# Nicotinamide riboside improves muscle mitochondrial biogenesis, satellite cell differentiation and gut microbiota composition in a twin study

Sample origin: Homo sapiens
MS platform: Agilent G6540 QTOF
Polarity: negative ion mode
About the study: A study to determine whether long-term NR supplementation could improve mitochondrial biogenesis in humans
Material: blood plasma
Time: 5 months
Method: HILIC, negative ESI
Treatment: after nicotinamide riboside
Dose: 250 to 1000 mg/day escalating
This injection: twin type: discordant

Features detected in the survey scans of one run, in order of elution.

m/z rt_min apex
434.996 1.98 1.0e3
508.998 1.98 9.3e2
603.000 1.98 9.0e2
388.994 1.98 8.9e2
449.001 1.99 1.0e3
665.004 1.99 9.0e2
741.005 1.99 8.0e2
314.991 2.00 1.3e3
516.997 2.00 1.0e3
624.998 2.00 9.2e2
550.992 2.00 8.3e2
883.005 2.00 8.0e2
764.998 2.00 8.0e2
751.007 2.00 7.9e2
390.996 2.01 1.0e3
414.997 2.01 9.5e2
157.037 2.01 9.3e2
701.001 2.01 8.7e2
322.993 2.03 1.1e3
549.002 2.03 1.0e3
576.997 2.03 9.2e2
633.007 2.03 8.7e2
420.995 2.04 1.1e3
296.997 2.04 1.0e3
384.997 2.04 1.0e3
578.997 2.04 9.0e2
366.995 2.04 8.6e2
452.994 2.05 1.1e3
532.995 2.05 9.2e2
711.002 2.05 8.5e2
462.999 2.05 8.3e2
640.999 2.06 9.9e2
354.996 2.06 9.1e2
444.989 2.06 8.6e2
472.994 2.07 1.1e3
464.996 2.07 9.8e2
663.003 2.07 9.0e2
622.993 2.07 8.9e2
526.996 2.07 8.3e2
530.997 2.08 1.0e3
192.991 2.08 8.0e2
522.996 2.09 1.0e3
618.996 2.09 9.8e2
584.996 2.09 9.7e2
695.005 2.09 9.5e2
599.000 2.09 9.3e2
382.996 2.10 1.2e3
706.999 2.10 9.6e2
546.999 2.10 9.3e2
410.996 2.10 8.9e2
481.002 2.10 8.8e2
761.002 2.10 8.3e2
508.993 2.11 9.9e2
811.000 2.11 9.2e2
404.998 2.11 8.9e2
332.997 2.11 8.8e2
693.004 2.11 8.6e2
702.996 2.11 8.4e2
473.000 2.12 1.2e3
466.998 2.12 1.1e3
505.000 2.12 1.1e3
423.003 2.12 1.1e3
306.999 2.12 1.1e3
334.996 2.12 9.6e2
497.001 2.12 9.2e2
236.981 2.12 9.0e2
613.002 2.12 8.6e2
532.991 2.12 8.6e2
795.006 2.12 8.3e2
714.995 2.12 8.0e2
250.995 2.13 1.0e3
805.008 2.13 8.8e2
594.993 2.13 8.6e2
476.995 2.13 8.4e2
402.993 2.13 8.3e2
342.989 2.14 1.1e3
540.997 2.14 1.1e3
608.994 2.14 9.7e2
464.999 2.14 9.4e2
278.991 2.14 9.3e2
384.990 2.14 9.1e2
226.993 2.14 8.8e2
468.999 2.14 8.6e2
436.995 2.15 1.1e3
518.999 2.15 9.9e2
773.004 2.15 9.6e2
604.994 2.15 8.3e2
502.994 2.15 8.1e2
492.988 2.15 8.1e2
338.995 2.16 9.9e2
461.001 2.16 9.1e2
625.001 2.16 9.0e2
729.001 2.16 8.4e2
318.983 2.17 1.1e3
336.991 2.17 9.4e2
582.996 2.17 9.3e2
392.998 2.17 8.9e2
298.993 2.17 8.0e2
400.995 2.18 9.3e2
606.997 2.18 9.1e2
626.998 2.18 8.6e2
380.993 2.18 8.4e2
757.004 2.18 8.3e2
370.997 2.19 1.0e3
455.003 2.19 9.0e2
368.989 2.20 1.1e3
248.960 2.20 1.1e3
687.001 2.20 1.1e3
567.003 2.20 1.0e3
435.001 2.20 8.7e2
825.001 2.20 8.4e2
364.990 2.20 8.1e2
434.995 2.21 1.0e3
486.996 2.21 9.4e2
632.996 2.21 8.8e2
544.994 2.21 8.4e2
666.998 2.21 8.2e2
713.008 2.21 8.2e2
304.998 2.22 1.1e3
390.998 2.22 1.1e3
408.999 2.22 9.4e2
444.997 2.22 9.4e2
356.998 2.22 9.0e2
537.002 2.22 8.7e2
332.995 2.22 8.6e2
731.004 2.22 8.6e2
737.002 2.22 8.5e2
492.999 2.22 8.4e2
511.003 2.22 8.2e2
602.996 2.23 1.1e3
392.995 2.23 9.8e2
621.000 2.23 9.7e2
498.995 2.23 9.4e2
622.999 2.23 8.8e2
384.990 2.23 8.4e2
396.991 2.23 8.1e2
593.001 2.23 8.0e2
490.994 2.24 1.2e3
403.000 2.24 9.7e2
605.003 2.24 8.7e2
416.996 2.24 8.4e2
718.999 2.24 8.2e2
793.007 2.24 8.0e2
294.984 2.25 1.1e3
406.993 2.25 1.1e3
496.998 2.25 1.1e3
454.997 2.25 9.9e2
638.998 2.25 9.7e2
448.995 2.25 9.3e2
576.999 2.25 9.2e2
709.000 2.25 8.4e2
655.002 2.25 8.3e2
502.999 2.26 1.1e3
614.999 2.26 1.1e3
415.004 2.26 1.0e3
468.990 2.26 9.8e2
344.983 2.26 9.6e2
651.001 2.26 9.3e2
340.997 2.26 9.3e2
428.994 2.27 1.1e3
430.998 2.27 9.2e2
388.994 2.27 8.6e2
797.005 2.27 8.4e2
472.996 2.28 1.0e3
568.999 2.28 9.6e2
548.993 2.28 8.6e2
657.003 2.28 8.0e2
226.996 2.29 1.1e3
636.998 2.29 9.7e2
742.996 2.29 8.9e2
341.001 2.30 1.0e3
545.003 2.30 9.7e2
488.992 2.30 9.6e2
610.999 2.30 9.0e2
551.001 2.30 8.5e2
566.999 2.30 8.1e2
458.989 2.31 1.0e3
514.994 2.31 1.0e3
594.999 2.31 9.5e2
352.994 2.31 8.0e2
380.999 2.32 9.8e2
579.000 2.32 9.1e2
589.003 2.32 8.2e2
480.995 2.33 9.8e2
494.994 2.33 9.4e2
644.994 2.33 8.2e2
555.000 2.34 1.0e3
510.999 2.34 1.0e3
248.962 2.34 9.2e2
256.987 2.35 1.1e3
394.991 2.35 1.0e3
634.999 2.35 9.4e2
609.003 2.35 8.6e2
747.005 2.35 8.4e2
524.995 2.35 8.2e2
378.996 2.36 9.6e2
322.996 2.36 8.7e2
218.989 2.37 1.2e3
344.984 2.37 1.1e3
562.999 2.37 1.1e3
